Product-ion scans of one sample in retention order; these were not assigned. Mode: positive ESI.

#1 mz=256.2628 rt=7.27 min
100.0404|12 137.0333|4 138.1582|4 172.0010|5 183.2231|5 184.2324|14 185.1230|4 201.2034|3 212.2661|7 215.2523|4 220.1189|5 221.2451|13 228.2025|6 238.2003|100 239.2466|34 240.1771|4

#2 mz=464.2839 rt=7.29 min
99.0666|11 111.0865|9 113.0660|8 123.1650|7 137.1696|4 153.0648|10 155.0822|3 171.0866|6 181.0327|3 222.1832|3 229.0015|3 281.2408|5 288.3031|4 293.0719|9 329.1987|9 334.1403|21 336.2101|4 343.2845|4 348.3074|5 350.2598|8 375.3297|7 390.1877|4 400.3714|5 401.3213|8 404.3355|7 406.2359|19 419.1305|76 419.8899|5 426.1203|9 428.2971|9 429.2948|10 432.3417|17 446.1616|100 447.1389|68 449.1904|6 455.7324|9

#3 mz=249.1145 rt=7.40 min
63.0760|4 127.1263|7 131.0483|7 135.1085|4 137.0305|9 155.1775|9 170.0710|4 175.2053|5 193.1506|4 203.2165|9 204.0013|5 206.0307|24 208.2073|5 220.1254|47 221.1819|9 229.1782|6 231.2458|100 232.2063|17

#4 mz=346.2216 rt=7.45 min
107.0873|4 113.0692|70 155.1344|6 169.1405|5 200.1289|34 205.2526|4 224.1771|3 264.1302|6 292.3133|15 293.1259|8 298.2260|4 301.0627|100 328.1900|18 329.1480|19

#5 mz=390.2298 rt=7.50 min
140.0312|3 168.1290|3 185.1164|7 206.0629|9 263.1286|3 307.1602|74 345.2187|6 372.2223|10 373.1961|100

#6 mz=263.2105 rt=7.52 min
109.0951|9 121.1290|3 149.1409|4 179.2018|4 180.0595|48 193.1994|6 203.1704|6 204.0801|5 206.0232|61 207.1595|13 217.1765|4 227.2466|21 245.2468|61 246.1138|100

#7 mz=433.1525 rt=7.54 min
159.0712|4 208.8915|5 210.9136|6 215.1628|7 222.9606|6 244.9775|9 261.1475|6 279.1101|23 318.9151|9 320.8917|100 321.6892|4 322.8886|54 335.2023|7 377.0679|73 388.2439|5 415.2579|16 416.2986|6

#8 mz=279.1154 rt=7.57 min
105.1098|3 116.0418|7 147.0923|7 148.1233|16 150.1719|4 151.1400|6 164.1550|4 165.0729|9 167.1289|5 177.1666|5 181.2281|5 182.1172|5 195.1920|11 205.1015|11 209.1435|7 223.1867|6 233.1862|4 243.1752|39 244.2751|13 260.1810|13 261.2849|100 262.2061|53

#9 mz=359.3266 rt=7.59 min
185.1293|21 193.0522|11 210.0883|100 211.0440|33 277.2858|6 278.2032|7 293.2200|4 294.1753|33 296.2404|27 311.1771|4 312.2675|19 313.1682|4 314.1750|30 324.3121|9 341.2065|27 342.2296|46

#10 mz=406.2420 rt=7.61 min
187.1637|4 265.1536|7 276.2467|27 321.1544|4 323.2882|11 343.2751|96 360.4371|7 361.2537|100 370.1131|4 387.3275|4 388.2153|38 389.3609|28

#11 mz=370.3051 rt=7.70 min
146.9097|5 194.1137|5 203.7733|5 316.2261|7 328.0811|10 334.2343|100

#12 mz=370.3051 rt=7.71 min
199.0667|4 208.1234|4 291.2708|3 294.1876|8 307.1731|7 310.3098|4 312.2979|9 314.2660|3 324.2105|4 325.1744|27 328.1768|4 332.3023|5 334.2235|100 335.3033|6 338.3090|5 352.2360|26 353.2456|5 370.3008|16

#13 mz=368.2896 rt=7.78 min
128.9538|61 152.0681|51 170.1994|24 173.0564|21 180.0986|41 181.1010|32 194.1154|54 224.1832|28 296.7531|24 309.2064|78 327.0758|90 332.2187|100 350.1057|56

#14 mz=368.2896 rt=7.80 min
152.0347|10 165.0627|5 169.9891|8 180.0644|7 194.1638|16 196.0847|6 199.1193|5 208.2000|7 210.0925|7 224.1479|10 231.1394|4 240.1766|9 248.2089|10 252.1559|6 254.0895|4 256.2366|4 268.1323|8 282.9800|9 283.9622|5 292.2533|16 294.1577|8 305.2480|11 309.1948|19 310.2681|29 311.2701|5 312.8358|6 323.2018|52 323.9576|5 332.2651|26 333.2862|5 334.2050|5 336.2770|17 340.3532|6 341.1447|6 350.2976|100 351.2608|53

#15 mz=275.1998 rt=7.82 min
91.1277|7 130.0206|4 130.9794|5 137.0922|6 145.0091|9 149.1895|3 151.0971|18 163.1139|9 173.1896|6 177.0319|41 179.1469|20 187.1991|19 191.1342|25 193.1266|16 195.1342|26 201.1644|17 205.1165|9 215.2169|13 219.1821|6 221.1735|11 229.1329|31 233.1812|20 239.2780|9 247.2393|33 257.1796|100 258.2674|6 259.2524|18 269.9125|7 275.1992|66

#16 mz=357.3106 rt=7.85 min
115.0860|5 168.1924|5 170.1416|4 172.0915|57 196.0861|11 202.1816|5 204.1600|3 212.1196|12 214.2289|8 225.2570|4 239.2119|20 245.1650|16 274.0840|5 276.3056|14 277.2634|9 292.2294|11 293.2112|8 294.1786|71 297.1198|6 310.2928|4 312.2237|100 321.3981|6 339.3264|43 340.2010|35

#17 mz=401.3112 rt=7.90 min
95.0853|35 106.0558|14 109.1021|24 128.9533|32 129.0539|16 167.9022|16 175.1118|22 183.1026|22 201.1122|28 233.0830|25 233.9501|17 285.0297|14 365.3181|71 377.3756|18 380.3636|16 383.2681|49 383.3307|100 384.1908|34 385.1624|24

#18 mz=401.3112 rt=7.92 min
198.0862|4 201.0885|6 203.1265|5 239.2392|4 245.1943|6 257.1545|4 274.1330|4 275.0875|4 285.0504|7 291.2126|7 296.1480|5 298.9878|4 324.2646|5 328.3015|3 329.3014|4 337.3052|5 338.3054|9 341.3015|5 355.3840|10 356.2069|24 365.3363|33 369.2766|19 370.1518|3 383.2882|100 384.3103|11

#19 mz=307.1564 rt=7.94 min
205.9455|4 221.0640|4 247.1641|9 260.1207|12 263.1148|3 271.1852|3 272.1868|10 276.2050|3 277.0898|100 289.1402|83 290.2346|57

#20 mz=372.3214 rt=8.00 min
101.8705|29 111.0439|73 129.0547|66 172.8531|30 202.1259|33 319.8500|29 334.2362|100 336.2517|45 342.4222|32 350.8835|32 355.1543|50 357.3039|39

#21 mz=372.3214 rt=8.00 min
129.1054|7 130.1042|7 146.9402|9 148.1197|3 181.1639|4 211.0947|4 242.2569|5 254.1575|4 259.2404|28 260.1634|26 290.2352|5 291.2021|6 309.2022|33 312.2319|3 313.2656|3 318.0211|4 327.2391|100 328.2063|3 334.2537|17 336.2147|7 344.2688|7 354.1843|34 355.1975|18 356.1547|60

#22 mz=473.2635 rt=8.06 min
119.0857|21 120.9429|15 128.9536|24 184.8898|25 196.8327|15 203.9630|13 206.0740|17 206.1202|17 221.1077|20 233.0824|33 255.7466|15 361.1563|45 443.2274|17 473.2655|100

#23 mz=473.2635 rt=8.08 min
233.0925|12 250.2243|4 267.3089|9 312.1620|5 313.3026|6 315.3127|4 323.0995|4 356.3240|5 374.2797|4 392.3221|4 408.3128|6 409.3103|3 413.0749|5 415.2361|12 417.2895|4 418.6594|9 421.5101|5 427.3279|20 428.3232|15 429.1841|4 436.2740|4 438.3195|5 441.3228|13 442.4415|9 455.2145|100 456.2492|29 465.0244|4

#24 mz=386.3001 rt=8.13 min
156.0142|3 173.1747|4 188.9604|3 199.2047|5 256.1370|3 276.2964|42 292.2567|6 294.2684|6 305.2026|9 306.3028|4 311.3614|3 323.3001|100 326.2731|4 328.3205|10 333.0892|5 341.2741|54 350.2404|9 351.2010|4 368.3804|48 369.3145|7

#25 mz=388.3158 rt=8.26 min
163.1390|5 278.2030|53 294.2349|8 296.2502|70 325.2350|9 332.2092|3 342.1935|5 343.1678|100 343.8033|3 352.3770|10 370.2373|10 371.1380|7

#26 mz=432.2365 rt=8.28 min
98.9841|77 185.1647|5 208.9528|15 210.9497|15 220.0877|11 247.0991|12 248.0835|3 261.1151|14 320.9178|3 331.1305|8 387.1913|10 432.2399|100

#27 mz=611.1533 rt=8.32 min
355.1055|20 356.1237|33 372.1747|3 555.1328|100

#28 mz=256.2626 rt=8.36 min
172.0817|5 195.1275|7 195.9688|4 211.2232|6 214.1705|4 220.2265|8 221.2630|8 238.2064|34 239.2499|100

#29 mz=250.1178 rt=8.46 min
162.1683|3 169.9995|100 187.2054|3 190.1900|5 204.1978|5 206.2033|5 208.0620|8 214.1721|3 215.2038|4 218.8315|12 222.0676|6 232.1916|27 233.1576|10

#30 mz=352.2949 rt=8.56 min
127.0353|5 128.8244|4 128.9532|10 180.0998|5 194.1150|36 205.0580|5 216.8842|4 222.1093|25 224.1246|11 226.0993|6 238.1411|18 272.2556|4 277.2141|5 282.1600|6 316.1664|14 317.1473|5 334.1748|100 334.2361|5 352.2995|12

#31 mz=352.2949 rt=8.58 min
115.0400|3 194.1011|13 210.0811|4 222.1171|9 224.1342|4 225.1390|4 226.1208|4 238.2193|31 253.1023|3 266.1215|4 277.2148|4 278.1542|6 282.2046|13 294.2557|15 299.2801|5 303.2016|3 306.1340|7 307.0881|17 308.0931|5 317.2314|4 320.2417|11 334.2540|100 335.3499|13

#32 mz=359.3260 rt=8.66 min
278.2679|4 296.2296|32 313.2524|6 314.2409|100 341.2625|30 342.2134|8

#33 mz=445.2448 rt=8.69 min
134.9545|4 209.0318|6 210.9598|6 247.0691|6 249.0310|9 250.9870|4 289.1523|6 293.2003|4 306.0707|4 307.1526|5 308.6787|7 311.2101|7 314.9963|4 327.1817|5 336.3209|4 345.9029|9 347.0767|9 360.0116|30 361.1922|4 363.0113|4 364.3638|4 373.1826|8 376.3312|6 380.3995|4 385.2573|4 387.0504|13 389.1020|7 399.3169|7 400.1273|22 402.1143|6 409.2387|16 410.2337|8 413.2498|64 427.3170|71 428.1525|45 429.1705|100

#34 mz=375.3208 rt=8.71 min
155.0375|27 172.0363|100 198.1088|4 221.1853|5 233.0193|4 247.2530|3 270.1870|4 275.0967|11 277.1952|5 289.1525|3 292.2007|4 315.1989|3 319.0864|3 330.3188|77 331.2780|5 332.2460|3 343.0545|4 357.1591|44 358.2204|7

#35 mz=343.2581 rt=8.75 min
148.1180|3 153.0463|3 155.1088|4 164.0720|7 169.1013|7 172.1467|19 178.0874|4 181.1359|24 186.0478|16 195.1458|78 200.1432|19 205.9451|3 208.0180|19 208.9795|7 211.0411|4 214.1855|14 216.2083|3 220.1007|3 225.2139|17 240.1687|14 243.0619|14 260.0727|21 273.2470|3 277.1984|8 290.2419|37 294.2553|77 298.0099|10 298.9532|13 307.2327|5 308.3268|6 315.0110|3 325.1959|100 326.2343|20

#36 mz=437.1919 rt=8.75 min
95.0865|1 98.9840|31 128.9527|2 166.1196|1 210.9487|2 212.9468|4 217.1111|1 217.1529|1 251.2289|1 280.1964|2 310.2661|1 375.2912|1 405.9935|1 437.1928|100

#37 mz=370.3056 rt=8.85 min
116.9683|4 128.9535|14 195.0355|32 208.1299|18 220.1303|6 278.1591|3 316.2247|10 328.0805|16 334.2341|100

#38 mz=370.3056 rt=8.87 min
176.1498|3 189.1352|5 193.0941|3 198.1189|3 208.1336|4 212.0616|5 244.1186|3 254.1205|5 257.1950|3 263.1972|3 265.2785|7 268.2002|10 272.2227|3 282.1997|5 287.7006|3 292.1740|4 294.2892|50 296.2148|4 298.2932|6 300.2415|3 307.2455|9 310.2411|4 312.3722|14 324.3792|4 325.2794|68 326.3755|5 327.2238|4 328.1967|11 328.9610|5 334.2541|100 335.1859|25 338.2330|4 352.2578|57 353.2775|28 354.1881|3

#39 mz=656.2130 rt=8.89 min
157.0340|9 203.2060|19 215.1945|9 256.2516|12 295.2027|16 315.3730|15 341.2576|16 360.2391|12 375.3283|8 429.4010|13 471.3416|18 509.3133|8 521.2056|10 523.4221|12 527.9531|10 530.0496|8 533.6129|12 542.7678|9 555.2585|11 559.9837|11 570.9801|14 573.3379|9 575.4905|11 577.9258|12 584.1132|11 593.5014|24 596.1112|9 611.2484|50 611.9982|48 618.7675|9 620.2605|13 626.1791|12 637.4427|17 638.3542|100 639.4182|51 647.5450|16

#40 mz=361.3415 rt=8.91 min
248.1194|4 280.2289|3 298.3032|3 315.3564|7 316.1990|100 329.2449|7 343.2491|9 344.2253|6

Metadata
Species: Mus musculus
MS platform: LTQ Orbitrap Velos
Material: brain cortex
Treatment: mock (PBS)
Strain: C57BL/6J
Method: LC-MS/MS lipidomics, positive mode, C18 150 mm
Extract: MPLEx chloroform/methanol, lipid phase
Time: 4 days
Project: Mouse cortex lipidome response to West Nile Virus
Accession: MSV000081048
